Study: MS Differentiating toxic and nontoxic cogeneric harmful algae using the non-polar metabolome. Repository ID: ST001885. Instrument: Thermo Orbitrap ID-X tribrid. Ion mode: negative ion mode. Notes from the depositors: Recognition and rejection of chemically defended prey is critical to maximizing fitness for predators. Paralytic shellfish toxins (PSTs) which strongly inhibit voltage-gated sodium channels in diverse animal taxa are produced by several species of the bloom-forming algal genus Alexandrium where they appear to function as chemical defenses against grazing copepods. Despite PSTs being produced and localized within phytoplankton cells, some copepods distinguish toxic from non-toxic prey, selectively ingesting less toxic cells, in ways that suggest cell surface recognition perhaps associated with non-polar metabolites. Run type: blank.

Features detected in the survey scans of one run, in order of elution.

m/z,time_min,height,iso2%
515.454,5.00,5.7e4,-
401.005,5.00,4.9e4,-
481.013,5.00,4.3e4,-
194.989,5.01,5.8e4,-
336.993,5.08,4.7e4,-
733.625,5.10,6.6e4,-
356.998,5.10,5.7e4,-
339.007,5.10,4.6e4,-
312.992,5.10,4.4e4,-
223.029,5.12,8.0e4,-
1285.287,5.12,7.4e4,-
313.079,5.13,1.0e5,-
1190.282,5.13,8.2e4,78
1256.215,5.13,6.6e4,85
319.002,5.13,5.1e4,-
165.041,5.14,6.5e4,-
1254.149,5.14,4.6e4,-
182.988,5.14,4.3e4,-
297.017,5.14,4.1e4,-
559.020,5.14,4.0e4,-
1264.178,5.15,5.5e4,-
368.999,5.15,4.5e4,-
218.989,5.16,7.0e4,-
339.008,5.17,4.4e4,-
295.001,5.17,4.0e4,-
368.999,5.21,5.2e4,-
791.667,5.22,8.5e4,-
331.002,5.22,4.0e4,-
625.461,5.23,5.4e4,-
331.002,5.24,4.6e4,-
598.516,5.25,1.0e5,-
351.008,5.25,5.4e4,-
693.509,5.25,5.0e4,-
421.011,5.27,4.1e4,-
312.992,5.28,5.9e4,-
775.636,5.28,4.6e4,-
339.007,5.29,4.5e4,-
953.529,5.30,5.2e4,-
321.017,5.33,4.2e4,-
356.998,5.34,5.2e4,-
401.005,5.34,4.8e4,-
752.352,5.37,5.0e4,-
339.007,5.37,4.3e4,-
750.354,5.38,4.7e4,-
356.998,5.39,4.8e4,-
262.995,5.39,4.5e4,-
374.989,5.43,4.4e4,-
383.014,5.44,4.7e4,-
617.024,5.44,4.5e4,-
218.989,5.45,8.6e4,-
368.999,5.45,5.6e4,-
356.998,5.46,5.8e4,-
401.005,5.47,5.3e4,-
535.002,5.47,4.3e4,-
595.021,5.47,4.1e4,-
339.008,5.49,6.3e4,-
713.023,5.49,4.1e4,-
1233.295,5.50,7.0e4,99
667.401,5.51,1.1e5,-
665.403,5.52,8.2e4,-
577.011,5.52,4.1e4,-
779.381,5.54,1.0e5,-
348.992,5.54,4.5e4,-
262.995,5.55,4.6e4,-
709.519,5.56,4.2e4,-
395.015,5.59,4.1e4,-
173.436,5.60,4.8e4,-
714.844,5.60,4.5e4,-
595.021,5.61,4.1e4,-
226.995,5.62,8.7e4,-
629.480,5.62,4.3e4,-
296.997,5.62,4.1e4,-
368.999,5.63,6.6e4,-
383.014,5.63,4.4e4,-
637.483,5.63,9.0e4,-
218.989,5.63,6.6e4,-
401.005,5.63,5.5e4,-
418.995,5.63,5.0e4,-
952.689,5.65,7.4e4,-
531.027,5.65,5.8e4,-
319.002,5.65,5.4e4,-
383.014,5.65,5.0e4,-
613.029,5.65,4.7e4,-
479.034,5.65,4.5e4,-
747.045,5.65,4.4e4,-
173.435,5.66,6.3e4,-
1366.979,5.66,4.9e4,-
336.993,5.66,4.7e4,-
691.020,5.66,4.4e4,-
577.011,5.66,4.3e4,-
235.000,5.66,4.3e4,-
362.988,5.66,4.1e4,-
356.998,5.67,6.1e4,-
657.055,5.67,4.0e4,-
432.992,5.68,5.0e4,-
563.032,5.68,4.8e4,-
543.047,5.68,4.5e4,-
793.030,5.68,4.3e4,-
625.048,5.68,4.2e4,-
631.020,5.68,4.2e4,-
